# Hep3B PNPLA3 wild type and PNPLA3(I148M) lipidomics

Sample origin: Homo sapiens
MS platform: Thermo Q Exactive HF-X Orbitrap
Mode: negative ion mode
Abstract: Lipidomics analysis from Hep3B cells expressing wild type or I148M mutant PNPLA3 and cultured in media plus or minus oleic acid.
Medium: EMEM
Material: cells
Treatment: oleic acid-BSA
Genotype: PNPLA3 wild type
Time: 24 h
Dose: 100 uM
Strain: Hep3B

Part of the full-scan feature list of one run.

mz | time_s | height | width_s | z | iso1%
203.9284 | 1504 | 5.9e4 | 6 | - | -
340.9462 | 1504 | 5.9e4 | 5 | - | -
258.9171 | 1504 | 5.0e4 | 6 | - | -
673.4816 | 1504 | 4.9e4 | 28 | - | -
260.0357 | 1504 | 4.8e4 | 8 | - | -
246.0927 | 1504 | 4.5e4 | 7 | - | -
576.8635 | 1504 | 4.4e4 | 8 | - | -
229.9157 | 1504 | 4.1e4 | 9 | - | -
233.9303 | 1505 | 4.1e5 | 8 | - | -
224.8800 | 1505 | 3.7e5 | 6 | - | -
221.8785 | 1505 | 3.6e5 | 6 | - | -
218.8776 | 1505 | 3.3e5 | 6 | - | -
288.9365 | 1505 | 2.9e5 | 9 | 1 | 14
232.9303 | 1505 | 2.8e5 | 10 | 1 | 15
367.9065 | 1505 | 2.7e5 | 9 | - | -
303.9135 | 1505 | 2.5e5 | 4 | - | -
1165.9885 | 1505 | 2.3e5 | 3 | - | -
212.9789 | 1505 | 2.3e5 | 6 | - | -
317.9652 | 1505 | 1.6e5 | 4 | - | -
1533.9557 | 1505 | 1.6e5 | 3 | - | -
390.8706 | 1505 | 1.5e5 | 4 | - | -
1633.9477 | 1505 | 1.5e5 | 3 | - | -
1433.9607 | 1505 | 1.5e5 | 3 | - | -
229.9370 | 1505 | 1.5e5 | 4 | - | -
371.9010 | 1505 | 1.4e5 | 7 | - | -
207.9307 | 1505 | 1.0e5 | 5 | - | -
1333.9670 | 1505 | 1.0e5 | 3 | - | -
265.1482 | 1505 | 9.7e4 | 6 | - | -
1733.9403 | 1505 | 9.5e4 | 3 | - | -
361.8898 | 1505 | 9.1e4 | 6 | - | -
247.9827 | 1505 | 8.5e4 | 3 | - | -
257.9189 | 1505 | 8.3e4 | 5 | - | -
365.8840 | 1505 | 6.8e4 | 5 | - | -
215.0510 | 1505 | 6.4e4 | 3 | - | -
285.9086 | 1505 | 6.2e4 | 6 | - | -
245.9836 | 1505 | 6.1e4 | 7 | - | -
237.9300 | 1505 | 5.1e4 | 4 | - | -
239.9031 | 1505 | 4.8e4 | 4 | - | -
317.9170 | 1505 | 4.2e4 | 7 | - | -
585.3434 | 1506 | 1.2e5 | 4 | 1 | 36
